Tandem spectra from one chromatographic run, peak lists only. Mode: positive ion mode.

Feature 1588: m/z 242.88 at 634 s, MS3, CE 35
(106.8349, 16%)
(174.8402, 100%)

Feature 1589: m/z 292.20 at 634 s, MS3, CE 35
(226.0952, 100%)
(256.3124, 11%)

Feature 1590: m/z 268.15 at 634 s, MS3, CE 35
(212.1035, 100%)
(240.0583, 2%)
(252.2413, 2%)

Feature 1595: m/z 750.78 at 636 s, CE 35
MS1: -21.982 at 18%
(342.9053, 4%)
(446.7070, 2%)
(462.7728, 33%)
(478.7797, 46%)
(514.8596, 2%)
(530.7124, 17%)
(546.7829, 15%)
(582.5841, 1%)
(596.5782, 1%)
(598.1875, 2%)
(598.8365, 34%)
(614.6710, 100%)
(666.1117, 2%)
(666.7346, 32%)
(682.6357, 41%)
(683.4069, 1%)
(704.0528, 2%)
(726.3627, 2%)

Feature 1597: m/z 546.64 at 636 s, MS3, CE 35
(274.7421, 12%)
(394.7787, 20%)
(410.6514, 100%)
(462.6709, 66%)
(478.7672, 85%)

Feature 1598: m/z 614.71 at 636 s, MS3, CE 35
(274.8214, 2%)
(342.8415, 4%)
(394.5214, 6%)
(462.9422, 15%)
(478.7178, 100%)
(530.7834, 17%)
(546.8376, 13%)

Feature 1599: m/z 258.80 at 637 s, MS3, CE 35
(122.8703, 62%)
(174.8389, 1%)
(190.9195, 100%)

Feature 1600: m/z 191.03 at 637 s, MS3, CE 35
(122.8470, 100%)

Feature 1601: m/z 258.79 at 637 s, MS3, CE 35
(122.8678, 92%)
(190.9025, 100%)

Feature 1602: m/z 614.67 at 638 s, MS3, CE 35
(258.6736, 6%)
(274.8250, 6%)
(378.8184, 4%)
(394.9255, 8%)
(462.8345, 45%)
(478.7700, 100%)
(530.7028, 16%)
(546.5110, 13%)
(547.1835, 1%)

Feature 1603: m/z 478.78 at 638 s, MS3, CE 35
(147.3703, 9%)
(259.1009, 3%)
(273.7450, 3%)
(326.7840, 9%)
(342.9006, 55%)
(394.1579, 32%)
(394.8045, 100%)
(410.7197, 96%)

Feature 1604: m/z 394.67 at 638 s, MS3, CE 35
(242.8498, 13%)
(258.8196, 100%)
(326.9296, 5%)

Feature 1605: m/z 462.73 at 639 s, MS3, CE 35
(242.9120, 4%)
(258.8627, 7%)
(326.7453, 50%)
(378.7342, 31%)
(394.7347, 100%)

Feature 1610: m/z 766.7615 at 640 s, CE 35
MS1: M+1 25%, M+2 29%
(331.1982, 1%)
(342.8955, 4%)
(394.6919, 3%)
(426.8489, 2%)
(462.6534, 18%)
(478.7693, 45%)
(494.7752, 29%)
(530.7773, 4%)
(546.7263, 34%)
(562.5646, 15%)
(598.8440, 14%)
(614.6727, 90%)
(630.7048, 100%)
(682.6054, 79%)
(698.6142, 47%)
(733.8996, 2%)

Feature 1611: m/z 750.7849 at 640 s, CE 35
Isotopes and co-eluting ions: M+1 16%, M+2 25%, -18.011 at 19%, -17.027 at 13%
(342.9364, 2%)
(394.7904, 2%)
(410.7570, 4%)
(446.6656, 2%)
(462.7910, 37%)
(514.8062, 3%)
(530.7110, 9%)
(546.6999, 15%)
(582.7191, 3%)
(598.6779, 34%)
(614.7011, 100%)
(664.6435, 1%)
(666.7108, 32%)
(682.6439, 29%)

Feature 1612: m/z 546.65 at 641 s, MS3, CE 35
(258.9002, 6%)
(274.8054, 10%)
(326.8207, 3%)
(343.0423, 1%)
(351.3711, 1%)
(378.9725, 5%)
(394.7068, 23%)
(410.6304, 100%)
(411.2895, 2%)
(462.7535, 90%)
(478.7840, 93%)

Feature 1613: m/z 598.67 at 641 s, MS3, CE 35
(258.9461, 2%)
(326.7277, 7%)
(378.6279, 3%)
(379.4020, 2%)
(394.9930, 8%)
(446.7962, 9%)
(462.7812, 100%)
(515.0565, 2%)
(530.7975, 10%)

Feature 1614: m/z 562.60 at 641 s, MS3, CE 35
(342.8123, 5%)
(359.0377, 3%)
(410.6312, 33%)
(426.8149, 33%)
(478.7695, 100%)
(494.8195, 31%)

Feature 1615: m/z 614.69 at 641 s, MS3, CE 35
(324.2466, 2%)
(326.7394, 2%)
(342.8223, 2%)
(394.9877, 5%)
(410.6438, 6%)
(462.8981, 31%)
(478.7976, 100%)
(530.5473, 11%)
(546.7254, 14%)

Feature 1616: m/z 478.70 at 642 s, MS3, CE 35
(258.7761, 19%)
(274.7800, 8%)
(326.9205, 13%)
(342.7114, 62%)
(394.7146, 100%)
(410.7359, 94%)

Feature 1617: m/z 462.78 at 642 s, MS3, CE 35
(190.7901, 2%)
(242.6283, 2%)
(258.8672, 13%)
(310.9078, 2%)
(326.7736, 57%)
(378.7428, 23%)
(394.7423, 100%)

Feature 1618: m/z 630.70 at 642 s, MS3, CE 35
(343.0845, 4%)
(394.8691, 9%)
(410.6340, 11%)
(426.6522, 10%)
(478.7723, 65%)
(494.6677, 94%)
(520.3322, 7%)
(546.7786, 100%)
(562.5941, 26%)
(563.3025, 4%)

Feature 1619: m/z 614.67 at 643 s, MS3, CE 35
(176.1549, 7%)
(394.6418, 2%)
(395.2446, 5%)
(410.5209, 4%)
(462.8182, 45%)
(478.7675, 100%)
(530.8433, 25%)
(546.5087, 23%)

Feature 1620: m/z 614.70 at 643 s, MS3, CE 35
(258.6234, 4%)
(326.7341, 5%)
(342.9186, 6%)
(394.7159, 11%)
(410.9038, 5%)
(462.8438, 46%)
(478.7814, 100%)
(530.8714, 8%)
(546.2460, 13%)
(546.9427, 9%)
(567.6302, 4%)

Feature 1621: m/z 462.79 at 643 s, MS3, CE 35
(258.9073, 4%)
(326.8955, 72%)
(378.8070, 47%)
(394.7421, 100%)

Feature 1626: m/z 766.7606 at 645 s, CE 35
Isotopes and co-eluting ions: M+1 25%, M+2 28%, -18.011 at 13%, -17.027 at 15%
(274.9934, 2%)
(342.7548, 2%)
(386.9974, 1%)
(410.8208, 8%)
(441.8881, 2%)
(478.6651, 47%)
(494.5922, 24%)
(530.7371, 10%)
(546.7302, 42%)
(562.8671, 3%)
(598.7482, 7%)
(610.9976, 4%)
(614.6671, 87%)
(630.5573, 100%)
(631.2545, 16%)
(682.6313, 81%)
(683.2610, 3%)
(698.6426, 52%)
(719.7997, 5%)

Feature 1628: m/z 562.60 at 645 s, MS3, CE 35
(258.9807, 4%)
(274.8389, 11%)
(343.1223, 8%)
(394.6310, 4%)
(410.6769, 39%)
(426.7266, 15%)
(478.7413, 100%)
(494.6763, 29%)

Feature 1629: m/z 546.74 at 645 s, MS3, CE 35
(242.7693, 3%)
(294.4971, 2%)
(326.8475, 3%)
(394.7167, 55%)
(410.6205, 100%)
(462.7119, 76%)
(463.3324, 5%)
(478.8192, 95%)

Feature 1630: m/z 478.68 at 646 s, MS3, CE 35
(258.8747, 23%)
(274.8257, 7%)
(310.4954, 1%)
(326.7614, 18%)
(342.7408, 45%)
(394.6004, 85%)
(410.7995, 100%)

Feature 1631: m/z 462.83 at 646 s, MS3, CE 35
(190.4227, 1%)
(191.0262, 2%)
(242.6597, 3%)
(258.9025, 10%)
(307.3386, 1%)
(310.8806, 1%)
(326.7838, 54%)
(378.7208, 38%)
(394.6725, 100%)

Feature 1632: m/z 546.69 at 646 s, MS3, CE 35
(191.2005, 3%)
(259.0419, 6%)
(274.7579, 10%)
(394.6292, 63%)
(410.8082, 86%)
(462.8061, 81%)
(478.7319, 100%)

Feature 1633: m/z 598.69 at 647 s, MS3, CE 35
(326.3071, 4%)
(326.9698, 3%)
(394.7087, 8%)
(403.0108, 2%)
(446.8031, 14%)
(462.6905, 100%)
(530.8791, 7%)

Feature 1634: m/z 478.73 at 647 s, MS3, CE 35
(152.6553, 2%)
(258.8623, 10%)
(274.7596, 12%)
(326.1530, 3%)
(326.8443, 15%)
(342.1298, 2%)
(342.7981, 45%)
(394.6841, 94%)
(410.7115, 100%)

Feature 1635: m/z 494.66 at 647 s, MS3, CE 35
(206.9297, 1%)
(258.7755, 2%)
(274.8902, 10%)
(290.9784, 2%)
(342.7110, 23%)
(358.8486, 24%)
(410.6349, 100%)
(426.6446, 30%)

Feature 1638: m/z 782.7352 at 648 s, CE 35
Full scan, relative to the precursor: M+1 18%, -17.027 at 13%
(342.6805, 9%)
(410.1725, 4%)
(410.7936, 4%)
(462.4875, 7%)
(463.1341, 4%)
(478.7152, 27%)
(494.6828, 66%)
(510.8540, 9%)
(528.8015, 5%)
(546.7116, 39%)
(562.5429, 49%)
(578.4299, 6%)
(614.6109, 26%)
(619.5388, 5%)
(630.6508, 95%)
(646.5635, 73%)
(650.4664, 5%)
(698.6250, 100%)
(714.5166, 40%)
(717.5051, 5%)
(736.4598, 6%)
(762.9678, 4%)

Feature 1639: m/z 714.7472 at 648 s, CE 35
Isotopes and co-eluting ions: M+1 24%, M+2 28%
(274.8720, 2%)
(394.7709, 2%)
(410.7108, 9%)
(442.3666, 1%)
(462.7134, 2%)
(478.7619, 33%)
(488.9585, 3%)
(510.7481, 3%)
(546.5785, 14%)
(562.6231, 94%)
(578.5782, 48%)
(630.5210, 100%)
(646.5320, 29%)
(667.7653, 4%)
(668.7740, 2%)
(691.2085, 3%)

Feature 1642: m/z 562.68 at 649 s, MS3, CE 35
(190.5669, 2%)
(258.8407, 5%)
(274.9962, 10%)
(332.8237, 13%)
(410.6969, 36%)
(426.6250, 28%)
(478.6777, 100%)
(494.8067, 17%)
(504.0804, 12%)

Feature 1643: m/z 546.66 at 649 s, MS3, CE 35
(258.8471, 16%)
(274.7891, 11%)
(376.2204, 1%)
(394.5996, 14%)
(395.3060, 5%)
(410.6993, 100%)
(462.7766, 96%)
(478.8367, 80%)

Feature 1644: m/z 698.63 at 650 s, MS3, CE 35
(342.8931, 8%)
(394.9386, 5%)
(410.7502, 23%)
(426.8104, 13%)
(462.7557, 5%)
(478.7499, 46%)
(494.8635, 5%)
(530.7984, 10%)
(545.9802, 9%)
(546.8198, 68%)
(562.7712, 100%)
(614.6158, 79%)
(615.2267, 21%)
(631.0317, 16%)

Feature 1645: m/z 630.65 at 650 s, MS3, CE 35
(275.0821, 5%)
(342.7877, 6%)
(410.8922, 8%)
(478.7219, 82%)
(494.7307, 100%)
(546.7151, 41%)
(562.5800, 23%)

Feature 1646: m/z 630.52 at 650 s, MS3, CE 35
(259.0600, 2%)
(274.5982, 2%)
(342.7015, 1%)
(358.9460, 2%)
(394.7520, 7%)
(410.6968, 13%)
(426.7417, 9%)
(462.8899, 9%)
(477.9772, 4%)
(478.8617, 51%)
(494.7628, 100%)
(545.8221, 3%)
(546.8326, 33%)
(561.9092, 4%)
(562.8138, 15%)

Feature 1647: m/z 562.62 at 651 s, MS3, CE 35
(275.0840, 1%)
(290.5181, 3%)
(394.6972, 3%)
(410.7517, 24%)
(426.7509, 20%)
(478.7819, 100%)
(494.8005, 33%)
(516.9670, 4%)

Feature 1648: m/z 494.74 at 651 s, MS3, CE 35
(258.8842, 2%)
(274.7727, 13%)
(290.5488, 2%)
(342.7790, 20%)
(358.7957, 19%)
(410.6762, 100%)
(426.6445, 23%)

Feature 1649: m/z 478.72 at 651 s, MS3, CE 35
(188.8734, 2%)
(258.7642, 11%)
(274.7382, 4%)
(326.7729, 12%)
(342.7250, 48%)
(394.1881, 6%)
(394.8059, 93%)
(410.6993, 100%)

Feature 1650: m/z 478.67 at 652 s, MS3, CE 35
(258.9571, 3%)
(274.7954, 8%)
(326.7927, 9%)
(342.6951, 54%)
(394.2139, 10%)
(394.8837, 97%)
(409.8436, 8%)
(410.7227, 100%)

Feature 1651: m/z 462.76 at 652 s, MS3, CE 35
(168.4379, 2%)
(242.9269, 5%)
(258.9174, 19%)
(310.8972, 2%)
(326.7158, 41%)
(378.8583, 41%)
(394.1823, 4%)
(394.7827, 100%)
(416.7560, 1%)

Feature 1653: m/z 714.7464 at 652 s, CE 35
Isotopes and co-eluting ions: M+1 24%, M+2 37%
(410.7053, 7%)
(442.4188, 2%)
(462.4271, 1%)
(488.8006, 13%)
(494.1395, 3%)
(494.7545, 42%)
(510.5956, 5%)
(546.7411, 11%)
(548.7598, 1%)
(562.6545, 100%)
(577.0009, 1%)
(578.5788, 46%)
(608.8812, 4%)
(630.6157, 94%)
(646.5925, 28%)
(668.0532, 6%)
(668.8893, 6%)
(691.4665, 2%)

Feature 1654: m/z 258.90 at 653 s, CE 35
(122.8052, 77%)
(174.8556, 3%)
(190.9162, 100%)

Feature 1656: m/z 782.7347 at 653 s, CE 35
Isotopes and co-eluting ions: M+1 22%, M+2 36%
(394.6848, 2%)
(462.8978, 5%)
(472.9996, 3%)
(478.7193, 17%)
(491.5512, 3%)
(494.7161, 35%)
(510.7351, 10%)
(546.6575, 21%)
(562.5677, 27%)
(614.5728, 16%)
(627.9641, 2%)
(630.0623, 8%)
(630.7313, 100%)
(646.6835, 48%)
(652.8074, 2%)
(668.8896, 2%)
(675.8421, 2%)
(698.0116, 11%)
(698.7104, 96%)
(714.6146, 41%)
(736.0478, 11%)
(736.8616, 9%)

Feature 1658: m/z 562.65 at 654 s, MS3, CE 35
(259.1389, 1%)
(274.2446, 1%)
(275.0001, 2%)
(290.6747, 1%)
(336.8905, 4%)
(343.0208, 1%)
(394.7753, 2%)
(410.6805, 36%)
(426.2416, 6%)
(426.8607, 24%)
(478.7938, 100%)
(494.6793, 30%)
(516.8367, 4%)

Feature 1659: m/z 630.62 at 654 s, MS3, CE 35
(342.6481, 2%)
(394.5369, 3%)
(410.7122, 9%)
(426.6467, 2%)
(462.8823, 1%)
(478.7875, 100%)
(494.0656, 5%)
(494.7915, 86%)
(546.6821, 54%)
(547.3398, 5%)
(562.2981, 6%)
(562.9022, 18%)
(584.7656, 4%)

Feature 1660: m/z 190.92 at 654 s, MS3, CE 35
(122.7804, 100%)

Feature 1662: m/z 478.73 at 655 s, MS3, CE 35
(190.9399, 1%)
(206.8681, 2%)
(258.8640, 8%)
(274.9232, 12%)
(326.8750, 20%)
(342.7380, 51%)
(394.6942, 100%)
(395.3468, 1%)
(410.6885, 94%)
(433.0642, 1%)

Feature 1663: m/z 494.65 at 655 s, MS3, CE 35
(258.9692, 4%)
(274.6562, 17%)
(342.8150, 27%)
(358.8090, 27%)
(410.6816, 100%)
(411.3732, 2%)
(426.7433, 42%)
(449.0681, 2%)

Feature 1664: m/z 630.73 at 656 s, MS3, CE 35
(478.5782, 11%)
(494.7348, 100%)
(501.7972, 4%)
(546.6728, 26%)

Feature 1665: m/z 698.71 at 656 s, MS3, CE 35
(258.2292, 9%)
(399.6304, 24%)
(426.8425, 13%)
(462.9819, 23%)
(495.1083, 9%)
(546.5307, 61%)
(562.6924, 76%)
(614.4819, 46%)
(630.8187, 100%)
(652.1567, 50%)
(652.9689, 27%)

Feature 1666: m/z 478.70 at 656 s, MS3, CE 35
(258.7604, 10%)
(274.9142, 7%)
(326.8695, 6%)
(342.8448, 64%)
(394.7619, 75%)
(395.3885, 2%)
(410.8615, 100%)
(433.1349, 4%)

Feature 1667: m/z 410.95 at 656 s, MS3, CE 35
(190.6471, 4%)
(230.9322, 44%)
(248.9201, 2%)
(258.9021, 16%)
(274.8441, 100%)
(319.0267, 49%)
(326.0032, 2%)
(342.9467, 15%)

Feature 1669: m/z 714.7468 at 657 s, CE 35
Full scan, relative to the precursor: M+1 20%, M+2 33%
(274.8156, 2%)
(394.4351, 1%)
(410.7828, 11%)
(426.7778, 8%)
(478.7675, 27%)
(488.7231, 12%)
(494.6504, 31%)
(510.7780, 3%)
(546.7935, 9%)
(562.1567, 14%)
(562.7932, 71%)
(578.5759, 41%)
(584.9547, 2%)
(600.8507, 2%)
(608.6036, 4%)
(630.6135, 100%)
(646.0679, 8%)
(646.8109, 28%)
(668.0656, 18%)
(668.8369, 31%)
(690.6470, 1%)
(691.6273, 3%)

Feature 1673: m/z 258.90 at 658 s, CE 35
(122.9134, 78%)
(174.9237, 2%)
(190.8289, 100%)

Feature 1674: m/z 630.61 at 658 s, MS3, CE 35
(342.9071, 2%)
(358.8276, 2%)
(394.6532, 3%)
(405.1526, 6%)
(410.5811, 18%)
(426.8987, 4%)
(462.6757, 2%)
(478.6133, 51%)
(494.7947, 100%)
(503.6784, 6%)
(546.1444, 12%)
(546.8427, 38%)
(562.3453, 15%)
(562.9944, 20%)
(584.8923, 49%)

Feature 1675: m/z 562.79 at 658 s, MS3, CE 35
(197.1238, 1%)
(259.0034, 3%)
(274.8884, 15%)
(326.9270, 4%)
(336.9935, 1%)
(338.7151, 1%)
(342.8445, 4%)
(358.9136, 1%)
(400.9914, 3%)
(410.4314, 15%)
(411.0656, 11%)
(425.9473, 4%)
(426.7398, 30%)
(461.0706, 1%)
(478.7639, 100%)
(494.7674, 66%)
(516.8940, 5%)

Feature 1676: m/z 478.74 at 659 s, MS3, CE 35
(258.8296, 11%)
(274.9354, 6%)
(298.8662, 2%)
(326.8259, 15%)
(342.7388, 69%)
(343.3665, 5%)
(394.8072, 95%)
(410.3022, 18%)
(410.9528, 100%)
(428.5990, 2%)
(432.8656, 12%)

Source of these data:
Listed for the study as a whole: food metagenome, blank sample
MS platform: LTQ-FT (Thermo Fisher Scientific)
Run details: food: Yogurt; organism: food metagenome
Project: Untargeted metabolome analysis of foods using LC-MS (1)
